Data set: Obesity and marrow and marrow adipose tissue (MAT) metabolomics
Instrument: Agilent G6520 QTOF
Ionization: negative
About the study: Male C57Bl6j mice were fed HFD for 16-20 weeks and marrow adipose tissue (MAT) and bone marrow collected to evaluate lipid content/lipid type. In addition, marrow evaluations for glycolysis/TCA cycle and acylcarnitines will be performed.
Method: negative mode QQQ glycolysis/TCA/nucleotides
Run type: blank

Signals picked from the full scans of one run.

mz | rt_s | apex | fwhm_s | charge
261.057 | 25 | 8.4e2 | 17 | -
339.036 | 31 | 1.3e3 | 64 | -
585.343 | 37 | 2.3e3 | 7 | 1
621.322 | 38 | 1.7e3 | 7 | 1
261.056 | 42 | 9.1e2 | 20 | -
274.052 | 58 | 9.9e2 | 26 | -
312.909 | 59 | 9.5e2 | 28 | -
310.903 | 64 | 1.3e3 | 44 | 1
176.045 | 64 | 9.7e2 | 29 | -
119.035 | 69 | 9.4e2 | 38 | -
312.907 | 72 | 9.0e2 | 21 | -
621.322 | 74 | 1.2e3 | 11 | 1
585.344 | 75 | 1.9e3 | 8 | 1
223.028 | 86 | 1.1e3 | 9 | -
297.047 | 87 | 2.0e3 | 10 | -
371.068 | 88 | 9.0e2 | 10 | -
292.890 | 89 | 1.0e3 | 12 | -
176.046 | 95 | 9.3e2 | 9 | -
389.124 | 95 | 8.9e2 | 12 | -
345.090 | 96 | 3.0e3 | 10 | 1
274.052 | 96 | 2.7e3 | 7 | 1
339.035 | 96 | 2.3e3 | 12 | -
325.020 | 97 | 4.9e3 | 14 | 1
274.053 | 97 | 2.5e3 | 13 | 1
248.044 | 97 | 1.3e3 | 16 | -
325.184 | 98 | 1.6e3 | 6 | -
388.134 | 98 | 1.4e3 | 11 | -
347.089 | 99 | 1.3e3 | 16 | -
331.103 | 99 | 1.1e3 | 8 | -
288.067 | 99 | 9.7e2 | 8 | -
471.251 | 99 | 8.5e2 | 4 | -
327.017 | 100 | 2.6e3 | 14 | -
489.278 | 100 | 2.2e3 | 19 | -
154.948 | 100 | 1.5e3 | 23 | -
486.252 | 100 | 1.3e3 | 14 | -
164.836 | 100 | 1.1e3 | 17 | -
444.244 | 100 | 9.8e2 | 13 | -
530.302 | 100 | 9.0e2 | 10 | -
316.064 | 100 | 8.8e2 | 13 | -
402.996 | 100 | 8.7e2 | 15 | -
461.270 | 101 | 2.7e3 | 15 | -
258.921 | 101 | 1.4e3 | 76 | -
513.288 | 101 | 1.1e3 | 14 | -
329.094 | 101 | 1.0e3 | 14 | -
504.289 | 101 | 9.5e2 | 13 | -
503.276 | 102 | 2.0e3 | 18 | -
197.808 | 102 | 2.0e3 | 22 | -
141.017 | 102 | 1.6e3 | 11 | -
463.267 | 102 | 1.1e3 | 15 | -
317.095 | 102 | 9.9e2 | 12 | -
407.282 | 102 | 9.1e2 | 5 | -
462.266 | 102 | 8.9e2 | 11 | -
531.289 | 102 | 8.9e2 | 17 | -
433.294 | 103 | 1.2e3 | 17 | -
310.904 | 103 | 1.1e3 | 15 | -
239.061 | 103 | 8.4e2 | 6 | -
515.282 | 104 | 1.2e3 | 15 | -
59.014 | 104 | 1.1e3 | 8 | -
312.908 | 104 | 9.1e2 | 19 | -
529.289 | 105 | 1.2e3 | 19 | -
336.899 | 105 | 1.1e3 | 16 | -
663.341 | 105 | 1.1e3 | 23 | -
233.924 | 106 | 1.4e3 | 18 | -
501.256 | 106 | 1.3e3 | 7 | -
268.903 | 106 | 1.1e3 | 12 | -
488.280 | 107 | 1.7e3 | 21 | -
513.294 | 107 | 1.3e3 | 17 | -
134.894 | 108 | 2.1e3 | 26 | -
444.239 | 108 | 1.1e3 | 16 | -
473.257 | 108 | 1.0e3 | 9 | -
246.942 | 108 | 1.0e3 | 11 | -
517.277 | 108 | 1.0e3 | 10 | -
487.283 | 109 | 4.2e3 | 21 | -
617.264 | 109 | 1.2e3 | 6 | -
472.250 | 109 | 1.1e3 | 25 | -
136.890 | 109 | 8.4e2 | 19 | -
470.257 | 110 | 2.2e3 | 22 | -
501.250 | 110 | 1.4e3 | 5 | -
483.204 | 110 | 1.1e3 | 17 | -
497.216 | 110 | 9.5e2 | 11 | -
297.048 | 111 | 2.6e3 | 10 | -
371.067 | 111 | 1.7e3 | 15 | 1
543.234 | 111 | 1.5e3 | 18 | -
615.277 | 111 | 1.0e3 | 13 | -
527.243 | 111 | 8.9e2 | 20 | -
541.249 | 111 | 8.8e2 | 5 | -
223.029 | 112 | 2.3e3 | 11 | -
116.907 | 112 | 1.4e3 | 11 | -
417.323 | 112 | 9.1e2 | 13 | -
499.208 | 112 | 8.8e2 | 19 | -
108.996 | 113 | 2.7e3 | 9 | -
239.060 | 114 | 1.4e3 | 14 | -
118.904 | 114 | 1.3e3 | 11 | -
617.272 | 115 | 1.0e3 | 16 | -
282.252 | 117 | 1.1e3 | 7 | -
253.217 | 118 | 1.2e3 | 9 | -
277.144 | 119 | 9.0e2 | 5 | -
485.212 | 124 | 8.8e2 | 18 | -
261.057 | 125 | 1.1e3 | 17 | -
501.214 | 125 | 1.1e3 | 15 | -
585.344 | 133 | 4.7e3 | 12 | 1
621.320 | 133 | 4.6e3 | 11 | 1
116.928 | 133 | 1.9e3 | 11 | -
124.007 | 133 | 1.6e3 | 9 | -
215.032 | 134 | 1.1e3 | 9 | -
631.276 | 134 | 9.8e2 | 11 | -
247.041 | 135 | 3.3e3 | 16 | -
530.301 | 135 | 2.2e3 | 4 | -
461.188 | 135 | 1.2e3 | 5 | -
445.185 | 135 | 1.1e3 | 8 | -
577.253 | 135 | 8.6e2 | 6 | -
258.920 | 136 | 1.5e3 | 7 | -
330.919 | 136 | 1.0e3 | 3 | -
194.905 | 139 | 1.0e3 | 9 | -
282.251 | 141 | 1.0e3 | 5 | -
421.226 | 146 | 2.2e3 | 10 | 1
426.970 | 155 | 6.6e3 | 8 | -
119.036 | 155 | 8.4e2 | 60 | -
325.185 | 156 | 3.5e3 | 8 | 1
311.170 | 160 | 3.8e3 | 9 | 1
233.926 | 162 | 1.0e3 | 18 | -
297.153 | 163 | 1.1e3 | 11 | -
364.890 | 163 | 1.0e3 | 34 | -
325.017 | 163 | 9.2e2 | 17 | -
234.922 | 166 | 1.4e3 | 34 | -
287.912 | 167 | 8.9e2 | 122 | -
268.902 | 169 | 8.5e2 | 25 | -
283.265 | 171 | 5.5e4 | 11 | 1
207.070 | 172 | 1.7e3 | 69 | -
281.249 | 173 | 6.6e3 | 142 | 1
269.249 | 175 | 3.8e3 | 12 | 1
364.888 | 177 | 8.5e2 | 16 | -
210.932 | 178 | 2.0e3 | 92 | -
233.925 | 178 | 1.2e3 | 70 | -
168.990 | 178 | 8.7e2 | 14 | -
255.234 | 179 | 3.8e4 | 15 | 1
310.903 | 179 | 1.0e3 | 119 | -
258.921 | 179 | 9.2e2 | 7 | -
207.139 | 181 | 1.3e3 | 9 | -
234.924 | 182 | 9.9e2 | 63 | -
253.218 | 184 | 1.7e3 | 76 | 1
292.892 | 185 | 9.2e2 | 87 | -
241.218 | 187 | 2.2e3 | 17 | -
227.202 | 192 | 6.3e3 | 13 | 1
277.145 | 192 | 1.4e3 | 32 | -
116.072 | 192 | 1.3e3 | 44 | -
199.171 | 209 | 1.2e3 | 16 | -
277.148 | 218 | 1.1e3 | 8 | -
325.020 | 219 | 1.3e3 | 60 | -
303.232 | 239 | 8.4e2 | 49 | -
325.020 | 246 | 1.3e3 | 33 | -
282.253 | 247 | 1.2e3 | 116 | -
233.926 | 249 | 9.4e2 | 15 | -
210.933 | 256 | 1.5e3 | 31 | -
287.912 | 271 | 8.4e2 | 7 | -
249.031 | 274 | 2.2e3 | 22 | -
249.032 | 283 | 1.8e3 | 11 | -
207.070 | 306 | 1.6e3 | 26 | -
116.073 | 307 | 8.5e2 | 11 | -
277.143 | 308 | 9.2e2 | 13 | -
282.250 | 310 | 9.7e2 | 13 | -
233.925 | 312 | 9.9e2 | 50 | -
364.890 | 313 | 1.1e3 | 176 | -
292.892 | 314 | 1.1e3 | 102 | -
249.031 | 317 | 1.7e3 | 16 | -
152.002 | 345 | 1.7e3 | 8 | -
287.912 | 347 | 8.5e2 | 50 | -
130.087 | 348 | 9.7e2 | 20 | -
282.254 | 357 | 1.2e3 | 45 | -
112.051 | 357 | 8.7e2 | 13 | -
207.070 | 367 | 1.9e3 | 142 | -
119.036 | 368 | 1.1e3 | 26 | -
282.251 | 368 | 1.0e3 | 12 | -
325.020 | 373 | 1.4e3 | 61 | -
210.933 | 381 | 2.9e3 | 28 | -
249.033 | 382 | 2.4e3 | 83 | -
274.053 | 382 | 1.0e3 | 34 | -
258.922 | 383 | 1.4e3 | 13 | -
234.923 | 383 | 1.2e3 | 27 | -
585.347 | 383 | 9.7e2 | 44 | 1
303.234 | 383 | 8.8e2 | 20 | -
208.935 | 384 | 6.0e3 | 25 | -
172.958 | 384 | 2.2e3 | 37 | -
336.900 | 384 | 8.5e2 | 7 | -
288.910 | 385 | 2.3e3 | 253 | 1
233.925 | 385 | 1.2e3 | 52 | -
312.907 | 385 | 1.2e3 | 7 | -
310.904 | 385 | 9.0e2 | 58 | -
261.058 | 387 | 8.7e2 | 26 | -
282.251 | 389 | 1.0e3 | 11 | -
277.146 | 412 | 1.4e3 | 118 | -
364.889 | 417 | 9.1e2 | 33 | -
269.248 | 421 | 8.5e2 | 25 | -
280.234 | 428 | 9.4e2 | 12 | -
249.032 | 451 | 2.1e3 | 29 | -
277.145 | 454 | 1.1e3 | 22 | -
130.086 | 454 | 9.5e2 | 28 | -
303.233 | 468 | 9.5e2 | 90 | -
274.053 | 469 | 9.7e2 | 49 | -
233.925 | 470 | 1.1e3 | 35 | -
